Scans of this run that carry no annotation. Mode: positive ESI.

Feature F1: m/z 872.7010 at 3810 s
peakList <- data.frame(mz = c(184.005, 504.427, 575.592, 590.417, 599.552, 601.611, 608.594, 612.668, 687.683, 710.659, 757.629, 813.652, 854.834, 855.826),
  intensity = c(100, 2, 4, 2, 2, 3, 3, 3, 15, 2, 3, 4, 5, 9))

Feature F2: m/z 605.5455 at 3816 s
peakList <- data.frame(mz = c(135.022, 137.040, 151.100, 247.197, 249.229, 265.193, 266.152, 267.209, 321.247, 341.318, 531.528, 549.552, 587.434, 605.553),
  intensity = c(2, 2, 2, 6, 2, 28, 2, 11, 7, 3, 5, 2, 2, 100))

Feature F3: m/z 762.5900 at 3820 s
peakList <- data.frame(mz = c(184.010, 184.981, 186.000, 378.248, 577.549, 621.583, 762.583),
  intensity = c(100, 25, 10, 3, 35, 6, 4))

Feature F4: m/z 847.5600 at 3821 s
peakList <- data.frame(mz = c(184.022, 185.023, 321.943, 473.513, 491.504, 549.593, 575.509, 662.631, 828.712, 829.861, 830.584),
  intensity = c(54, 9, 13, 59, 100, 2, 3, 9, 5, 9, 11))

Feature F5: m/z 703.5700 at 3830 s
peakList <- data.frame(mz = c(184.003, 339.374, 340.285, 364.252, 365.265, 685.614),
  intensity = c(100, 3, 4, 14, 12, 21))

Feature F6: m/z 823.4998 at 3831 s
peakList <- data.frame(mz = c(184.012, 339.833, 431.455, 449.460, 549.604, 550.528, 551.506, 552.588, 642.728, 682.676, 763.587, 764.553, 805.608, 806.487),
  intensity = c(38, 14, 45, 100, 13, 13, 16, 14, 11, 12, 13, 18, 11, 18))

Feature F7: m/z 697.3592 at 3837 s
peakList <- data.frame(mz = c(305.285, 311.272, 323.302, 340.069, 573.528, 599.516, 678.769, 680.149),
  intensity = c(14, 4, 71, 18, 10, 5, 18, 100))

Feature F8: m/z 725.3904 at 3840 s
peakList <- data.frame(mz = c(333.332, 340.029, 351.328, 361.333, 362.278, 364.263, 365.244, 601.565, 627.581, 666.502, 682.566, 706.751, 707.733, 708.484),
  intensity = c(15, 10, 60, 23, 31, 100, 78, 6, 10, 64, 7, 29, 68, 33))

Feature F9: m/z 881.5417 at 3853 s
peakList <- data.frame(mz = c(184.023, 286.997, 507.556, 536.563, 579.552, 580.507, 581.510, 582.462, 605.599, 606.594, 621.501, 796.572, 863.852, 864.580),
  intensity = c(7, 3, 100, 4, 4, 6, 3, 3, 5, 14, 14, 3, 14, 91))

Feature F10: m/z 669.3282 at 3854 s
peakList <- data.frame(mz = c(277.312, 283.248, 295.257, 311.352, 340.019, 544.582, 545.607, 613.496, 650.693, 652.073),
  intensity = c(6, 3, 59, 4, 17, 7, 5, 2, 33, 100))

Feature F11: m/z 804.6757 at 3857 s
peakList <- data.frame(mz = c(184.043, 184.879, 420.393, 522.640, 533.467, 547.519, 549.604, 605.601, 619.609, 663.692, 745.552, 746.604, 786.673, 787.723),
  intensity = c(100, 6, 8, 4, 9, 7, 4, 73, 9, 9, 17, 5, 7, 7))

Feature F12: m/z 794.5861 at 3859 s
peakList <- data.frame(mz = c(183.991, 494.428, 495.439, 521.462, 522.451, 523.481, 535.502, 537.472, 549.483, 551.595, 577.546, 653.566, 735.532, 777.665),
  intensity = c(70, 16, 28, 32, 28, 100, 14, 12, 34, 13, 17, 96, 21, 19))

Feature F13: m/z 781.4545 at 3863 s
peakList <- data.frame(mz = c(183.999, 339.969, 389.390, 390.343, 392.279, 393.291, 407.408, 420.336, 640.700, 656.732, 721.501, 722.588, 763.761, 764.472),
  intensity = c(9, 16, 41, 5, 11, 8, 100, 5, 10, 6, 18, 15, 11, 29))

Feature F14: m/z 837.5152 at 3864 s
peakList <- data.frame(mz = c(183.996, 339.968, 445.471, 463.465, 651.640, 652.578, 777.607, 778.654, 819.878, 820.538),
  intensity = c(4, 10, 49, 100, 3, 16, 3, 11, 3, 11))

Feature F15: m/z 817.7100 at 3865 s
peakList <- data.frame(mz = c(184.005, 184.978, 495.437, 496.461, 544.493, 549.515, 550.499, 632.597, 676.686, 758.570, 759.570, 799.690, 800.731, 817.705),
  intensity = c(100, 4, 13, 19, 4, 6, 15, 11, 6, 4, 5, 15, 18, 11))

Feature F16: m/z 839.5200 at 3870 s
peakList <- data.frame(mz = c(340.020, 445.466, 446.474, 447.463, 463.462, 464.486, 465.495, 654.566, 658.677, 659.689, 779.718, 780.644, 821.593, 822.500),
  intensity = c(13, 50, 45, 47, 100, 85, 100, 46, 14, 9, 21, 33, 16, 29))

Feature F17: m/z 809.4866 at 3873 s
peakList <- data.frame(mz = c(184.041, 340.043, 417.454, 435.458, 537.543, 625.630, 626.606, 684.851, 685.713, 749.526, 750.564, 751.575, 791.905, 792.617),
  intensity = c(53, 11, 40, 100, 9, 9, 11, 23, 15, 74, 70, 12, 15, 21))

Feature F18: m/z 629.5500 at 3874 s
peakList <- data.frame(mz = c(163.060, 175.062, 189.135, 201.147, 203.098, 267.238, 271.233, 289.210, 327.304, 341.266, 342.267, 343.296, 345.265, 555.646),
  intensity = c(3, 3, 3, 3, 4, 5, 11, 7, 3, 100, 47, 26, 24, 4))

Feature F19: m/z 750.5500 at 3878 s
peakList <- data.frame(mz = c(184.004, 266.287, 359.237, 361.245, 364.260, 365.288, 366.403, 387.280, 390.271, 392.241, 609.516, 626.600, 707.513, 732.565),
  intensity = c(6, 3, 9, 19, 100, 6, 3, 47, 80, 33, 12, 4, 3, 35))

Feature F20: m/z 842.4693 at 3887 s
peakList <- data.frame(mz = c(184.003, 285.144, 392.264, 451.424, 495.456, 521.559, 523.469, 569.471, 577.607, 597.523, 657.662, 824.666, 825.732, 842.458),
  intensity = c(9, 8, 13, 9, 13, 11, 100, 21, 17, 18, 9, 8, 59, 76))

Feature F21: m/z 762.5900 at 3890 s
peakList <- data.frame(mz = c(184.010, 184.990, 185.994, 378.271, 577.531, 621.590, 744.393),
  intensity = c(100, 23, 9, 3, 36, 4, 2))

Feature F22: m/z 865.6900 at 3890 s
peakList <- data.frame(mz = c(95.085, 109.100, 121.100, 123.116, 135.116, 149.131, 184.072, 197.079, 198.083, 199.084, 289.084, 682.642, 834.672, 865.691),
  intensity = c(3, 6, 3, 5, 3, 3, 7, 100, 42, 8, 3, 8, 3, 74))

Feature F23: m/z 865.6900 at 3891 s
peakList <- data.frame(mz = c(197.021, 198.001, 463.508, 473.573, 509.150, 613.582, 668.734, 669.660, 680.543, 783.649, 806.663, 833.713, 834.714, 847.685),
  intensity = c(76, 33, 14, 16, 13, 13, 19, 25, 14, 35, 100, 58, 20, 40))

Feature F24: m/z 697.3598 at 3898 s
peakList <- data.frame(mz = c(305.266, 311.310, 323.278, 340.002, 573.577, 599.574, 638.491, 678.753, 679.699, 680.342),
  intensity = c(13, 6, 100, 21, 10, 8, 2, 20, 33, 67))

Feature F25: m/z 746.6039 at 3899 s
peakList <- data.frame(mz = c(184.023, 605.565, 703.569),
  intensity = c(100, 98, 13))

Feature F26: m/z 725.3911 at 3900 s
peakList <- data.frame(mz = c(333.296, 339.991, 351.321, 361.249, 362.255, 364.236, 365.250, 601.610, 627.624, 666.497, 682.576, 706.976, 707.804, 708.453),
  intensity = c(15, 14, 71, 22, 27, 100, 87, 6, 6, 48, 5, 23, 44, 31))

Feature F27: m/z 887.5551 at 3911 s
peakList <- data.frame(mz = c(184.072, 185.076, 203.051, 265.007, 265.252, 283.017, 605.544, 627.527),
  intensity = c(39, 5, 3, 5, 2, 100, 19, 2))

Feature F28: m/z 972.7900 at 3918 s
peakList <- data.frame(mz = c(313.310, 623.556, 624.557, 625.571, 626.567, 627.579, 628.642, 629.721, 650.578, 651.674, 698.663, 699.563, 937.823, 955.824),
  intensity = c(6, 10, 17, 54, 84, 86, 8, 6, 7, 11, 9, 19, 7, 100))

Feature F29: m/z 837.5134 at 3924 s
peakList <- data.frame(mz = c(183.994, 339.936, 445.476, 463.467, 564.541, 565.560, 577.565, 651.667, 652.572, 654.621, 777.628, 778.643, 819.847, 820.608),
  intensity = c(16, 9, 45, 100, 6, 7, 4, 7, 67, 4, 17, 68, 9, 12))

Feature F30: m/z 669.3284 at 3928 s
peakList <- data.frame(mz = c(277.325, 283.223, 295.229, 311.353, 339.977, 544.610, 545.476, 563.703, 613.463, 650.694, 652.118),
  intensity = c(5, 3, 67, 2, 16, 6, 8, 3, 3, 21, 100))

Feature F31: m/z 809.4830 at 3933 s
peakList <- data.frame(mz = c(184.015, 339.956, 417.425, 435.433, 535.505, 536.540, 537.493, 538.514, 549.479, 550.585, 625.505, 749.559, 750.565, 792.334),
  intensity = c(39, 10, 42, 100, 8, 11, 19, 15, 8, 8, 7, 47, 41, 30))

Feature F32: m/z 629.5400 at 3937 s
peakList <- data.frame(mz = c(163.080, 175.151, 267.290, 271.197, 289.195, 327.289, 341.271, 342.264, 343.274, 345.251, 555.540, 573.542, 611.566, 612.567),
  intensity = c(3, 3, 6, 11, 8, 4, 100, 45, 27, 29, 4, 3, 4, 3))

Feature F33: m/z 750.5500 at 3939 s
peakList <- data.frame(mz = c(184.017, 266.227, 359.236, 361.248, 364.247, 365.190, 386.290, 387.284, 390.258, 392.299, 609.599, 626.545, 707.597, 732.541),
  intensity = c(4, 2, 8, 18, 100, 8, 3, 45, 77, 32, 11, 4, 6, 33))

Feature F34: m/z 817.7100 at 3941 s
peakList <- data.frame(mz = c(184.040, 185.040, 236.063, 392.406, 393.399, 505.356, 632.644, 676.693, 703.527, 758.647, 759.586, 799.712, 800.687, 817.699),
  intensity = c(100, 6, 3, 3, 3, 4, 13, 4, 3, 6, 8, 18, 3, 8))

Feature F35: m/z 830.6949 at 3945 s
peakList <- data.frame(mz = c(184.022, 185.165, 631.638, 645.733, 647.694, 668.770, 689.652, 690.681, 705.604, 771.531, 772.510, 812.771, 813.827, 830.702),
  intensity = c(100, 3, 4, 6, 4, 16, 99, 3, 7, 22, 7, 4, 5, 8))

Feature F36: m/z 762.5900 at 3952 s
peakList <- data.frame(mz = c(184.024, 185.009, 185.998, 378.301, 577.531, 621.709),
  intensity = c(100, 22, 10, 3, 35, 4))

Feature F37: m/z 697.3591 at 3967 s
peakList <- data.frame(mz = c(305.367, 311.311, 312.243, 323.273, 323.918, 339.955, 573.574, 599.565, 638.477, 678.613, 680.193, 680.977),
  intensity = c(16, 7, 3, 95, 2, 22, 9, 8, 2, 8, 100, 2))

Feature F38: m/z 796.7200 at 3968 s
peakList <- data.frame(mz = c(495.457, 496.460, 497.449, 521.469, 522.455, 523.467, 524.473, 525.484, 549.501, 550.520, 551.503, 578.520, 579.537, 779.697),
  intensity = c(22, 50, 51, 15, 49, 71, 35, 37, 19, 68, 100, 24, 37, 27))

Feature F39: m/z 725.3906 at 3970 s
peakList <- data.frame(mz = c(333.316, 339.986, 351.311, 361.239, 362.256, 364.227, 365.232, 601.552, 627.566, 666.522, 682.575, 706.891, 707.608, 708.360),
  intensity = c(16, 14, 63, 21, 27, 100, 77, 6, 7, 53, 6, 7, 32, 44))

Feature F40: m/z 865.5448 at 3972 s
peakList <- data.frame(mz = c(339.978, 473.492, 491.509, 734.628, 806.817, 847.705, 848.579),
  intensity = c(11, 58, 100, 2, 5, 3, 11))

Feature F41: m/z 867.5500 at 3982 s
peakList <- data.frame(mz = c(339.974, 341.046, 342.074, 473.494, 474.500, 475.525, 491.506, 492.518, 493.523, 782.586, 807.647, 808.726, 849.423, 850.551),
  intensity = c(12, 6, 6, 50, 29, 50, 77, 55, 100, 30, 7, 21, 9, 28))

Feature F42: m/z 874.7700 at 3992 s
peakList <- data.frame(mz = c(550.517, 551.498, 573.489, 574.500, 575.497, 576.514, 577.527, 600.550, 601.532, 602.540, 603.538, 629.546, 839.753, 857.761),
  intensity = c(9, 9, 10, 28, 42, 21, 26, 9, 21, 23, 33, 7, 15, 100))

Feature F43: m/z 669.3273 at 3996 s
peakList <- data.frame(mz = c(244.082, 245.112, 277.321, 283.228, 295.306, 311.290, 339.996, 544.507, 545.497, 613.592, 650.674, 652.068, 652.791),
  intensity = c(15, 4, 6, 4, 64, 3, 21, 8, 11, 6, 24, 100, 2))

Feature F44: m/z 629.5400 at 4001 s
peakList <- data.frame(mz = c(163.182, 189.144, 203.186, 267.231, 271.290, 289.320, 327.257, 341.289, 342.295, 343.296, 345.269, 346.243, 555.513, 611.453),
  intensity = c(4, 3, 3, 5, 9, 8, 4, 100, 44, 25, 26, 4, 3, 7))

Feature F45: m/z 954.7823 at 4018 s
peakList <- data.frame(mz = c(351.243, 609.551, 625.607, 626.635, 650.615, 671.536, 672.549, 673.481, 674.507, 695.648, 697.558, 698.638, 937.171, 937.791),
  intensity = c(6, 88, 43, 56, 9, 51, 100, 9, 5, 4, 67, 5, 8, 46))

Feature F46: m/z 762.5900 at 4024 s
peakList <- data.frame(mz = c(184.021, 184.996, 185.997, 378.279, 577.548, 621.539, 744.641),
  intensity = c(100, 24, 9, 4, 31, 3, 3))

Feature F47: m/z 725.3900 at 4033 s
peakList <- data.frame(mz = c(333.370, 340.085, 351.356, 361.255, 362.290, 364.265, 365.260, 601.613, 627.582, 666.540, 682.582, 706.998, 707.704, 708.444),
  intensity = c(22, 16, 85, 22, 29, 100, 91, 4, 8, 57, 5, 9, 40, 46))

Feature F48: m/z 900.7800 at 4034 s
peakList <- data.frame(mz = c(550.517, 551.505, 577.534, 578.530, 579.545, 600.540, 601.610, 626.623, 627.541, 628.640, 629.676, 865.888, 882.994, 883.811),
  intensity = c(6, 5, 14, 37, 36, 7, 11, 12, 17, 4, 5, 6, 4, 100))

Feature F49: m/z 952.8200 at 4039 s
peakList <- data.frame(mz = c(603.562, 604.576, 605.572, 651.577, 652.585, 653.567, 917.825, 935.238, 935.847, 936.519),
  intensity = c(8, 23, 22, 8, 27, 36, 5, 4, 100, 4))

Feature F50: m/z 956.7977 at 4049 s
peakList <- data.frame(mz = c(609.552, 611.574, 625.609, 626.539, 627.538, 652.671, 673.537, 674.539, 675.635, 697.655, 699.520, 700.661, 939.808, 956.805),
  intensity = c(5, 16, 7, 14, 1, 2, 12, 26, 2, 2, 5, 2, 20, 100))

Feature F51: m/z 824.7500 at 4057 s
peakList <- data.frame(mz = c(523.537, 524.527, 525.509, 549.563, 550.544, 551.522, 552.541, 553.546, 577.588, 578.577, 579.539, 580.207, 806.769, 807.791),
  intensity = c(36, 96, 78, 32, 100, 99, 11, 8, 24, 87, 95, 5, 7, 25))

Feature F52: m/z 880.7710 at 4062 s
peakList <- data.frame(mz = c(184.072, 575.497, 576.500, 578.515, 597.478, 598.482, 600.495, 601.504, 602.518, 604.537, 623.490, 624.500, 625.515, 626.511),
  intensity = c(100, 16, 30, 12, 23, 41, 6, 8, 6, 12, 8, 16, 9, 14))

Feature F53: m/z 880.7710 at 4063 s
peakList <- data.frame(mz = c(311.217, 535.527, 597.531, 598.521, 599.562, 600.535, 609.567, 621.515, 623.528, 624.559, 625.544, 626.520, 821.740, 863.785),
  intensity = c(6, 100, 49, 63, 22, 18, 17, 12, 36, 23, 20, 28, 11, 50))

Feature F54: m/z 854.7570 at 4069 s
peakList <- data.frame(mz = c(311.248, 509.493, 571.491, 572.476, 573.485, 597.512, 598.490, 599.525, 600.522, 609.538, 625.538, 626.562, 837.765, 854.767),
  intensity = c(5, 100, 34, 19, 7, 62, 20, 33, 17, 14, 6, 4, 39, 92))

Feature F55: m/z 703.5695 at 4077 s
peakList <- data.frame(mz = c(183.995, 339.349, 340.288, 364.238, 365.246, 685.602),
  intensity = c(100, 3, 5, 14, 14, 22))

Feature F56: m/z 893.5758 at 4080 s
peakList <- data.frame(mz = c(339.948, 403.489, 501.512, 502.385, 519.534, 610.775, 611.625, 625.633, 636.700, 637.681, 639.612, 808.680, 876.020, 876.676),
  intensity = c(9, 3, 59, 3, 100, 2, 11, 4, 5, 2, 2, 3, 6, 7))

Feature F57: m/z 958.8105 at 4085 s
peakList <- data.frame(mz = c(287.080, 611.574, 613.693, 625.615, 626.674, 652.663, 674.648, 675.668, 676.666, 677.643, 699.654, 822.920, 940.849, 941.934),
  intensity = c(17, 52, 10, 20, 20, 15, 8, 40, 69, 7, 12, 9, 7, 100))

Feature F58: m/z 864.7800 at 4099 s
peakList <- data.frame(mz = c(563.521, 564.528, 565.523, 577.537, 578.531, 579.547, 589.546, 590.531, 591.541, 592.546, 593.565, 604.560, 605.579, 847.786),
  intensity = c(29, 90, 100, 27, 67, 74, 14, 55, 73, 13, 15, 12, 16, 51))

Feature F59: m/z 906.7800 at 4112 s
peakList <- data.frame(mz = c(574.597, 599.672, 600.615, 605.637, 606.653, 607.706, 622.612, 623.551, 624.497, 625.602, 647.571, 649.563, 650.650, 889.898),
  intensity = c(23, 13, 15, 17, 17, 18, 13, 29, 12, 18, 10, 100, 78, 28))

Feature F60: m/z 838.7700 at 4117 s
peakList <- data.frame(mz = c(537.516, 538.524, 539.532, 550.527, 551.542, 552.537, 553.544, 563.537, 564.548, 565.537, 578.559, 579.562, 653.589, 821.775),
  intensity = c(18, 31, 33, 17, 31, 37, 44, 20, 75, 100, 20, 30, 29, 21))

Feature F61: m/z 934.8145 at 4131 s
peakList <- data.frame(mz = c(283.068, 589.576, 625.634, 626.657, 629.672, 635.669, 649.651, 650.517, 651.692, 652.583, 654.655, 674.574, 675.573, 917.937),
  intensity = c(23, 90, 21, 27, 23, 20, 21, 23, 67, 100, 16, 52, 49, 81))

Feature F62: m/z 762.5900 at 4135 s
peakList <- data.frame(mz = c(184.021, 185.017, 185.960, 378.235, 577.534, 621.680, 744.724),
  intensity = c(100, 20, 7, 5, 21, 2, 2))

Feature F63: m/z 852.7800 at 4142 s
peakList <- data.frame(mz = c(524.514, 549.581, 550.556, 551.567, 552.553, 553.529, 577.596, 578.572, 579.527, 580.225, 606.593, 607.582, 834.801, 835.816),
  intensity = c(3, 4, 8, 26, 52, 36, 33, 100, 79, 5, 9, 8, 6, 11))

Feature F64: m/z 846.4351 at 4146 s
peakList <- data.frame(mz = c(184.012, 415.255, 432.342, 523.591, 547.650, 549.588, 573.416, 575.567, 577.547, 661.687, 705.586, 827.784, 828.794, 829.881),
  intensity = c(61, 32, 32, 29, 57, 42, 40, 100, 40, 70, 29, 25, 34, 96))

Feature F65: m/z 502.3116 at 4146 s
peakList <- data.frame(mz = c(113.080, 119.039, 143.165, 230.080, 264.332, 276.241, 361.339, 387.340, 415.225, 446.410, 474.351, 484.587, 485.475, 494.272),
  intensity = c(3, 6, 3, 4, 22, 5, 34, 4, 48, 10, 3, 12, 100, 4))

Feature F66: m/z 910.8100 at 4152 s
peakList <- data.frame(mz = c(283.077, 313.260, 579.636, 580.552, 625.604, 626.635, 627.640, 628.536, 649.601, 650.580, 651.610, 654.617, 892.819, 893.886),
  intensity = c(18, 7, 8, 15, 8, 22, 8, 10, 18, 100, 16, 10, 16, 11))

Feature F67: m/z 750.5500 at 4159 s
peakList <- data.frame(mz = c(184.087, 266.296, 359.238, 361.264, 364.251, 365.220, 386.397, 387.269, 390.251, 392.302, 609.554, 707.596, 732.573, 733.543),
  intensity = c(5, 2, 10, 14, 100, 7, 2, 46, 83, 29, 14, 3, 35, 3))

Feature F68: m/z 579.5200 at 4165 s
peakList <- data.frame(mz = c(122.955, 137.048, 151.091, 165.096, 239.182, 240.208, 248.302, 249.258, 265.243, 266.216, 267.229, 314.246, 322.316, 570.897),
  intensity = c(14, 14, 14, 10, 100, 20, 10, 17, 31, 43, 77, 12, 10, 13))

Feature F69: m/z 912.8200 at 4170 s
peakList <- data.frame(mz = c(283.009, 554.481, 565.554, 606.596, 627.535, 628.579, 629.571, 630.637, 651.555, 652.552, 655.684, 656.703, 894.798, 895.836),
  intensity = c(19, 9, 8, 12, 37, 100, 13, 28, 15, 42, 8, 15, 67, 64))

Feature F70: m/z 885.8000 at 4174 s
peakList <- data.frame(mz = c(283.045, 537.569, 538.564, 564.544, 601.539, 603.568, 611.582, 612.582, 625.625, 626.621, 628.631, 629.658, 867.843, 868.816),
  intensity = c(5, 20, 35, 9, 11, 7, 7, 15, 7, 6, 4, 7, 9, 100))

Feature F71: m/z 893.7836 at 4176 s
peakList <- data.frame(mz = c(313.227, 563.569, 579.569, 592.575, 593.568, 594.589, 611.576, 619.592, 620.575, 637.580, 651.567, 653.588, 875.857, 876.860),
  intensity = c(14, 100, 7, 11, 19, 14, 48, 7, 7, 7, 27, 16, 9, 11))

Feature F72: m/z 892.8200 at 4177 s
peakList <- data.frame(mz = c(577.567, 578.578, 579.569, 590.570, 591.573, 592.583, 593.588, 604.590, 605.577, 606.609, 607.596, 618.597, 619.587, 875.855),
  intensity = c(12, 37, 41, 18, 45, 88, 100, 25, 33, 19, 21, 27, 37, 43))

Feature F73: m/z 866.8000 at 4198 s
peakList <- data.frame(mz = c(564.541, 565.556, 566.558, 567.557, 577.550, 578.564, 579.556, 580.591, 581.590, 591.573, 592.576, 593.568, 607.588, 849.809),
  intensity = c(41, 60, 63, 67, 18, 61, 77, 25, 27, 20, 79, 100, 14, 31))

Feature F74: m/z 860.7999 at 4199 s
peakList <- data.frame(mz = c(167.861, 174.907, 182.023, 184.072, 185.076, 236.029, 283.016, 284.022, 431.011, 431.962, 563.291, 577.506, 578.510, 780.328),
  intensity = c(4, 4, 5, 100, 12, 7, 25, 4, 4, 4, 5, 4, 4, 4))

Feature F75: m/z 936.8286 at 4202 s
peakList <- data.frame(mz = c(282.975, 591.694, 604.646, 608.658, 625.527, 626.551, 631.701, 632.686, 651.649, 653.598, 654.578, 655.627, 676.655, 919.944),
  intensity = c(5, 11, 8, 7, 28, 67, 6, 12, 6, 43, 100, 5, 9, 9))

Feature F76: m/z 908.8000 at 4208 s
peakList <- data.frame(mz = c(578.546, 579.607, 580.537, 605.671, 606.613, 607.574, 608.593, 609.567, 625.579, 626.618, 627.575, 649.535, 651.622, 891.921),
  intensity = c(44, 35, 48, 35, 61, 100, 97, 59, 41, 33, 61, 57, 31, 63))

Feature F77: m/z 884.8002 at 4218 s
peakList <- data.frame(mz = c(95.085, 184.072, 283.016, 552.503, 577.512, 578.517, 580.531, 600.500, 601.513, 602.513, 605.552, 606.547, 627.522, 628.525),
  intensity = c(3, 100, 7, 4, 5, 8, 6, 8, 3, 6, 3, 12, 4, 8))

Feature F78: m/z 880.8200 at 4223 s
peakList <- data.frame(mz = c(551.516, 552.546, 553.552, 577.561, 578.568, 579.563, 580.568, 581.565, 605.626, 606.596, 607.596, 634.632, 635.639, 863.840),
  intensity = c(6, 15, 14, 21, 71, 92, 49, 52, 20, 75, 100, 2, 4, 19))

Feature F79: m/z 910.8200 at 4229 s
peakList <- data.frame(mz = c(283.025, 565.605, 600.542, 604.543, 606.574, 625.558, 626.544, 627.554, 628.538, 649.520, 650.546, 654.578, 893.802, 910.813),
  intensity = c(2, 3, 2, 2, 3, 10, 17, 13, 28, 2, 13, 2, 2, 100))

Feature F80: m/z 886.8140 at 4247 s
peakList <- data.frame(mz = c(184.072, 236.887, 237.131, 265.003, 276.260, 283.017, 284.020, 342.668, 348.838, 392.354, 506.595, 580.519, 605.552, 632.927),
  intensity = c(33, 4, 4, 4, 4, 100, 6, 5, 5, 4, 5, 6, 12, 5))

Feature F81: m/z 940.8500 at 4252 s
peakList <- data.frame(mz = c(552.589, 591.918, 592.679, 593.705, 612.527, 613.758, 640.621, 641.694, 653.744, 655.749, 656.723, 683.578, 922.913, 923.939),
  intensity = c(8, 14, 8, 17, 9, 10, 12, 9, 11, 14, 29, 10, 51, 100))

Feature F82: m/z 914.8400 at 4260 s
peakList <- data.frame(mz = c(283.097, 290.337, 565.672, 608.777, 615.579, 629.658, 630.681, 631.647, 632.695, 641.693, 654.618, 658.779, 896.910, 897.863),
  intensity = c(27, 10, 12, 13, 14, 27, 49, 20, 21, 10, 26, 14, 49, 100))

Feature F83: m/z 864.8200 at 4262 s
peakList <- data.frame(mz = c(551.605, 563.541, 564.598, 565.545, 577.516, 578.621, 579.628, 590.614, 591.589, 593.593, 605.682, 728.589, 846.704, 847.815),
  intensity = c(13, 37, 23, 80, 47, 8, 32, 15, 100, 10, 13, 5, 9, 50))

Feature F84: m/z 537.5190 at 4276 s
peakList <- data.frame(mz = c(127.054, 141.059, 155.065, 169.171, 225.175, 239.161, 263.244, 281.196, 282.141, 297.257, 504.112, 519.507, 520.221, 521.160),
  intensity = c(10, 19, 24, 15, 42, 17, 26, 100, 11, 31, 15, 19, 46, 19))

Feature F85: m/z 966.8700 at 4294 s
peakList <- data.frame(mz = c(620.524, 621.691, 629.607, 635.639, 636.646, 654.603, 667.796, 682.702, 693.162, 710.757, 931.874, 948.867, 949.931, 951.040),
  intensity = c(81, 48, 9, 19, 13, 18, 10, 12, 9, 11, 7, 28, 100, 7))

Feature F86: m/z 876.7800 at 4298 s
peakList <- data.frame(mz = c(549.550, 575.541, 577.552, 578.503, 579.578, 603.577, 605.594, 859.828),
  intensity = c(3, 8, 100, 3, 4, 46, 7, 14))

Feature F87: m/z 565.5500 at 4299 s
peakList <- data.frame(mz = c(123.125, 127.066, 155.157, 183.226, 197.227, 239.226, 253.226, 281.273, 291.317, 297.336, 309.328, 341.360, 547.521, 548.388),
  intensity = c(12, 16, 14, 26, 15, 27, 39, 55, 21, 29, 100, 13, 37, 26))

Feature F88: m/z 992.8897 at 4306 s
peakList <- data.frame(mz = c(313.219, 611.671, 618.945, 623.501, 643.717, 645.752, 647.721, 693.698, 856.618, 861.605, 907.817, 932.823, 957.967, 975.973),
  intensity = c(6, 5, 4, 6, 5, 19, 6, 6, 4, 4, 8, 4, 5, 100))

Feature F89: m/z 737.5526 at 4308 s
peakList <- data.frame(mz = c(184.079, 185.056, 186.065, 263.194, 475.377, 481.319, 519.457, 613.565, 663.528, 664.422, 677.704, 681.546, 719.651, 720.664),
  intensity = c(32, 10, 11, 100, 33, 11, 29, 22, 39, 18, 10, 9, 75, 29))

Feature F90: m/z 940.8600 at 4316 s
peakList <- data.frame(mz = c(306.379, 591.673, 593.710, 594.654, 595.737, 603.514, 619.718, 627.632, 641.785, 653.644, 655.619, 667.679, 855.785, 923.743),
  intensity = c(6, 12, 18, 17, 23, 7, 8, 6, 8, 8, 9, 6, 8, 100))

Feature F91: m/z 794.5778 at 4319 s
peakList <- data.frame(mz = c(184.039, 457.253, 495.510, 521.588, 523.533, 535.531, 549.500, 551.647, 614.733, 652.826, 653.612, 735.574, 776.530, 777.602),
  intensity = c(62, 5, 4, 12, 22, 4, 11, 4, 7, 5, 100, 12, 6, 5))

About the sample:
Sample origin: Homo sapiens
Instrument: LTQ Orbitrap Velos
Preparation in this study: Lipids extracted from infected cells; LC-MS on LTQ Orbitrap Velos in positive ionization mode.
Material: cells
Strain: 2B4
Treatment: mock infection
Method: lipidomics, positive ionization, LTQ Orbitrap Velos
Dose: MOI 5
Time: 24 h post-infection
Study: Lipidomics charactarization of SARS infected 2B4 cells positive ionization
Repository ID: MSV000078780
